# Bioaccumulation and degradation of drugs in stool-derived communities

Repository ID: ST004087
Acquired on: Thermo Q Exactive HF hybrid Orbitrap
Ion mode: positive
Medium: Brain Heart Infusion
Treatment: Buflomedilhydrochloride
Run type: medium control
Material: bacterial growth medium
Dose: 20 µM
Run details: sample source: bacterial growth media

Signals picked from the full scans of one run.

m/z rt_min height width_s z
183.9886 2.16 3.6e5 4 -
271.1400 2.16 3.0e5 5 -
229.0970 2.16 4.3e6 2 1
293.1719 2.16 2.5e6 2 -
257.1007 2.16 2.2e6 2 -
235.0967 2.16 1.3e6 3 -
335.0435 2.16 1.3e6 2 -
117.1024 2.16 1.1e6 2 -
273.0743 2.16 8.2e5 2 -
550.3357 2.16 7.7e5 3 -
479.2864 2.16 6.7e5 3 -
346.1607 2.16 5.9e5 2 -
673.4025 2.16 5.8e5 2 -
235.1524 2.16 5.6e5 2 -
217.1076 2.16 5.4e5 7 -
273.2174 2.16 4.5e5 2 -
157.1335 2.16 3.4e5 3 -
725.3983 2.17 2.7e6 2 1
76.0761 2.17 9.5e5 3 -
513.2686 2.17 9.0e5 2 -
507.2084 2.17 4.1e5 5 -
236.1367 2.17 3.2e5 2 -
524.3442 2.18 2.9e6 3 1
581.3658 2.18 1.8e6 2 1
173.1284 2.18 1.5e6 4 -
126.0663 2.18 9.1e5 4 -
158.0964 2.18 8.6e5 3 -
422.2398 2.18 8.4e5 2 -
549.3396 2.18 7.4e5 3 -
374.2760 2.18 6.4e5 3 -
224.1505 2.18 5.1e5 2 -
498.3281 2.18 4.6e5 5 -
445.3022 2.18 4.1e5 4 -
546.3266 2.18 4.0e5 3 -
122.8197 2.18 3.4e5 2 -
266.1021 2.18 3.1e5 3 -
132.1020 2.19 3.7e6 32 -
221.1033 2.19 2.5e6 2 -
386.1682 2.19 1.9e6 2 -
282.1560 2.19 1.6e6 2 -
229.1547 2.19 1.3e6 5 -
657.3965 2.19 1.1e6 2 1
631.3200 2.19 8.6e5 2 -
433.2445 2.19 8.0e5 5 1
174.0386 2.19 6.2e5 2 -
303.1370 2.19 5.1e5 2 -
314.1480 2.19 5.1e5 3 -
170.0812 2.19 4.6e5 3 -
580.3105 2.19 4.0e5 3 -
207.0876 2.19 2.7e6 2 -
326.1709 2.19 1.2e6 6 -
305.1496 2.19 1.2e6 2 -
399.2596 2.19 1.1e6 5 -
259.1652 2.19 1.1e6 2 -
225.1596 2.19 1.1e6 3 -
315.1914 2.19 8.2e5 2 -
413.2754 2.19 7.2e5 5 -
60.5459 2.19 6.0e5 2 -
220.1080 2.19 5.7e5 3 -
616.3819 2.19 5.6e5 2 -
243.1833 2.19 5.3e5 2 -
401.2757 2.19 5.2e5 2 -
349.1756 2.19 4.9e5 2 -
289.2236 2.19 4.8e5 2 -
60.5469 2.19 4.6e5 2 -
196.1161 2.19 4.4e5 5 -
336.1378 2.19 4.0e5 3 -
145.0971 2.19 3.4e5 2 -
360.1948 2.20 2.8e6 8 1
638.3870 2.20 1.8e6 2 1
303.1060 2.20 1.8e6 2 -
548.2574 2.20 1.3e6 2 -
181.0971 2.20 1.2e6 3 -
378.1657 2.20 1.1e6 3 -
210.1600 2.20 1.0e6 2 -
602.3661 2.20 8.5e5 3 -
618.3609 2.20 6.6e5 2 -
399.2727 2.20 6.5e5 2 -
724.3999 2.20 6.1e5 2 -
419.1898 2.20 5.8e5 2 -
240.1230 2.20 5.8e5 2 -
62.0357 2.20 5.3e5 2 -
228.0688 2.20 4.6e5 2 -
321.1445 2.20 3.9e5 3 -
436.2189 2.20 3.3e5 2 -
62.0367 2.20 3.3e5 2 -
264.2435 2.20 3.0e5 2 -
339.1664 2.20 3.0e5 3 -
229.0641 2.21 4.0e6 3 1
213.1233 2.21 4.0e6 3 1
251.1138 2.21 3.1e6 2 -
115.0868 2.21 3.0e6 2 -
455.2613 2.21 2.7e6 2 1
185.1284 2.21 2.4e6 3 -
153.0539 2.21 1.5e6 2 -
376.1602 2.21 1.4e6 3 -
258.1084 2.21 1.4e6 3 -
236.1757 2.21 1.3e6 2 -
88.0760 2.21 1.2e6 3 -
271.1650 2.21 1.2e6 2 -
461.3333 2.21 1.0e6 3 1
346.2337 2.21 9.5e5 3 -
547.2975 2.21 9.1e5 3 1
428.2501 2.21 7.6e5 3 -
414.2348 2.21 6.7e5 2 -
441.2230 2.21 6.6e5 5 1
210.1351 2.21 6.6e5 2 -
232.1674 2.21 6.2e5 5 -
99.3006 2.21 6.1e5 3 -
172.9563 2.21 5.9e5 3 -
355.1609 2.21 5.7e5 2 -
477.2704 2.21 5.5e5 3 -
170.0923 2.21 5.5e5 2 -
145.1335 2.21 5.4e5 2 -
317.1706 2.21 4.9e5 2 -
135.0302 2.21 4.6e5 2 -
720.3807 2.21 4.5e5 3 -
379.1975 2.21 4.3e5 2 -
99.3026 2.21 4.2e5 3 -
314.2073 2.21 4.2e5 2 -
441.2459 2.21 4.1e5 3 -
414.1869 2.21 4.1e5 3 -
123.0554 2.21 3.7e5 12 -
332.1814 2.21 3.3e5 3 -
478.2750 2.21 3.2e5 5 -
337.1418 2.21 3.0e5 2 -
404.1328 2.21 2.4e6 2 1
225.0869 2.21 2.0e6 2 -
604.3452 2.21 1.6e6 3 1
239.1389 2.21 1.5e6 3 1
240.1706 2.21 1.5e6 2 -
182.0811 2.21 1.4e6 3 -
268.1039 2.21 1.2e6 2 -
335.1456 2.21 1.2e6 2 -
209.1285 2.21 1.2e6 6 -
140.0818 2.21 1.1e6 2 -
358.2082 2.21 8.5e5 2 -
259.1288 2.21 8.2e5 3 -
302.1707 2.21 7.5e5 3 -
258.1337 2.21 7.5e5 3 -
351.2017 2.21 7.1e5 2 -
185.0920 2.21 7.1e5 2 -
217.1545 2.21 6.3e5 5 -
190.1072 2.21 5.7e5 2 -
484.2767 2.21 4.1e5 2 -
504.2915 2.21 4.0e5 3 -
228.1344 2.21 4.0e5 3 -
552.2792 2.21 3.7e5 2 -
188.1393 2.21 3.5e5 2 -
286.1759 2.21 3.5e5 5 -
415.2187 2.21 3.4e5 5 -
273.1556 2.21 3.3e5 2 -
318.1659 2.21 3.2e5 5 -
322.1395 2.21 3.1e5 2 -
689.4342 2.22 2.4e6 3 1
235.0746 2.22 2.0e6 2 -
358.1426 2.22 2.0e6 4 1
225.1235 2.22 1.1e6 5 -
429.2343 2.22 8.3e5 2 -
484.3125 2.22 8.0e5 2 -
199.1077 2.22 5.2e5 3 -
232.1289 2.22 5.1e5 4 -
183.0763 2.22 4.9e5 2 -
250.1186 2.22 4.7e5 4 -
279.6679 2.22 4.7e5 3 -
483.2870 2.22 4.2e5 3 -
265.6523 2.22 4.0e5 2 -
132.5721 2.22 3.8e5 2 -
150.0583 2.22 3.7e5 5 -
344.1813 2.23 2.5e6 2 1
233.1032 2.23 1.9e6 2 -
345.2209 2.23 1.7e6 2 2
317.1817 2.23 9.1e5 3 -
203.1291 2.23 9.0e5 2 -
193.0971 2.23 5.5e5 2 -
653.3397 2.23 4.3e5 3 -
291.1336 2.23 4.1e5 2 -
189.1233 2.23 3.3e5 4 -
343.1876 2.23 3.7e6 2 1
338.1821 2.23 2.0e6 3 1
419.2319 2.23 1.9e6 2 1
228.1229 2.23 6.3e5 2 -
162.0760 2.23 4.0e5 3 -
257.1734 2.23 3.1e5 2 -
329.1497 2.24 1.2e6 2 -
709.0729 2.24 1.0e6 3 -
474.2348 2.24 8.7e5 2 1
338.0498 2.24 4.5e5 2 -
136.0758 2.24 3.8e5 4 -
713.0669 2.25 2.5e6 3 -
711.0699 2.25 2.3e6 3 -
715.0639 2.25 1.9e6 3 -
717.0607 2.25 1.0e6 3 -
229.0831 2.25 7.7e5 2 -
719.0579 2.25 5.5e5 2 -
63.7900 2.25 5.3e5 2 -
226.1183 2.25 4.8e5 3 -
446.0534 2.25 3.8e5 2 -
707.0749 2.25 3.2e5 2 -
499.0573 2.25 3.1e5 2 -
